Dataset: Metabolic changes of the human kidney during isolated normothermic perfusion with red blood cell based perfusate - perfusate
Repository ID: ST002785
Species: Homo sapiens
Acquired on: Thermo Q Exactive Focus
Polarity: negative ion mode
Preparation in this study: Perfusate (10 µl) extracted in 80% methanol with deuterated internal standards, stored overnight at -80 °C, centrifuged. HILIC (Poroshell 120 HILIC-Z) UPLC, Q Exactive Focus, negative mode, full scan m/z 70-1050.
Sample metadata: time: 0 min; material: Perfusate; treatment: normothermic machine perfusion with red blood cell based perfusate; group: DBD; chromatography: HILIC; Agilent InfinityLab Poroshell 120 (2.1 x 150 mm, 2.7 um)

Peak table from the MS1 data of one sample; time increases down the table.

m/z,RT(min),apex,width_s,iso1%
329.269,2.00,6.6e4,3,-
297.279,2.00,5.9e4,3,-
280.070,2.00,5.7e4,8,-
179.057,2.01,1.7e5,3,-
337.236,2.01,1.4e5,2,-
375.220,2.01,1.3e5,2,-
279.994,2.01,1.1e5,2,-
243.036,2.01,1.1e5,4,-
226.006,2.01,1.0e5,3,-
365.236,2.01,8.2e4,1,-
152.002,2.01,7.8e4,3,-
349.205,2.01,7.5e4,2,-
570.349,2.01,7.5e4,2,-
137.024,2.01,7.2e4,3,-
337.205,2.01,7.0e4,2,-
110.976,2.01,6.4e4,7,-
421.329,2.01,6.2e4,2,-
143.023,2.01,5.7e4,6,-
378.312,2.01,4.9e4,2,-
166.914,2.01,3.4e4,6,-
115.040,2.01,2.3e5,19,-
313.191,2.01,1.9e5,2,-
151.026,2.01,1.7e5,8,-
239.201,2.01,1.4e5,2,-
301.238,2.01,1.4e5,6,-
302.984,2.01,1.2e5,2,-
511.473,2.01,1.2e5,2,41
187.097,2.01,1.0e5,3,-
539.504,2.01,9.1e4,2,45
323.189,2.01,8.2e4,2,-
542.319,2.01,8.2e4,2,-
315.189,2.01,7.5e4,2,-
218.991,2.01,7.3e4,3,-
289.193,2.01,6.5e4,2,-
243.018,2.01,5.9e4,2,-
301.005,2.01,5.9e4,5,-
363.005,2.01,4.7e4,2,-
131.957,2.01,4.4e4,8,-
420.467,2.01,4.1e4,1,-
163.113,2.01,3.2e4,7,-
213.186,2.02,2.4e5,3,-
398.486,2.02,2.2e5,3,25
338.961,2.02,1.9e5,2,-
349.352,2.02,1.7e5,2,-
327.253,2.02,1.5e5,2,-
272.062,2.02,1.5e5,5,-
225.186,2.02,1.5e5,3,-
174.887,2.02,1.4e5,9,-
313.386,2.02,1.3e5,2,-
404.014,2.02,1.3e5,8,-
229.057,2.02,1.3e5,2,-
336.374,2.02,1.1e5,2,-
204.976,2.02,1.0e5,8,-
510.611,2.02,1.0e5,1,-
292.344,2.02,9.3e4,2,-
340.957,2.02,9.0e4,2,-
306.013,2.02,8.9e4,3,-
289.341,2.02,8.5e4,2,-
329.922,2.02,8.3e4,12,-
214.047,2.02,7.9e4,3,-
354.992,2.02,7.4e4,2,-
140.987,2.02,7.4e4,8,-
300.376,2.02,7.2e4,3,-
341.269,2.02,6.3e4,4,-
336.205,2.02,6.3e4,2,-
173.082,2.02,6.1e4,3,-
251.352,2.02,6.0e4,2,-
384.007,2.02,5.8e4,5,-
425.363,2.02,5.4e4,3,-
313.238,2.02,5.3e4,2,-
397.332,2.02,5.3e4,2,-
365.209,2.02,4.6e4,2,-
202.960,2.02,4.6e4,7,-
76.970,2.02,4.4e4,7,-
88.004,2.02,4.4e4,6,-
258.921,2.02,3.8e4,3,-
294.989,2.02,3.8e4,2,-
159.066,2.02,3.6e4,6,-
133.992,2.02,3.5e4,6,-
137.036,2.02,3.5e4,4,-
167.071,2.02,3.0e4,1,-
185.888,2.02,3.0e4,4,-
297.243,2.02,2.5e5,4,20
382.010,2.02,2.3e5,5,-
163.896,2.02,8.9e4,3,-
326.048,2.02,8.6e4,9,-
256.994,2.02,8.1e4,10,-
215.032,2.02,7.9e4,8,-
238.343,2.02,6.4e4,2,-
397.480,2.02,6.3e4,2,-
176.884,2.02,5.1e4,8,-
155.107,2.02,4.8e4,4,-
233.918,2.02,4.5e4,7,-
270.088,2.02,4.2e4,8,-
208.845,2.02,4.1e4,5,-
176.961,2.02,4.1e4,5,-
302.066,2.02,3.7e4,7,-
172.106,2.02,3.7e4,4,-
299.222,2.02,3.6e4,3,-
116.004,2.03,2.5e5,6,-
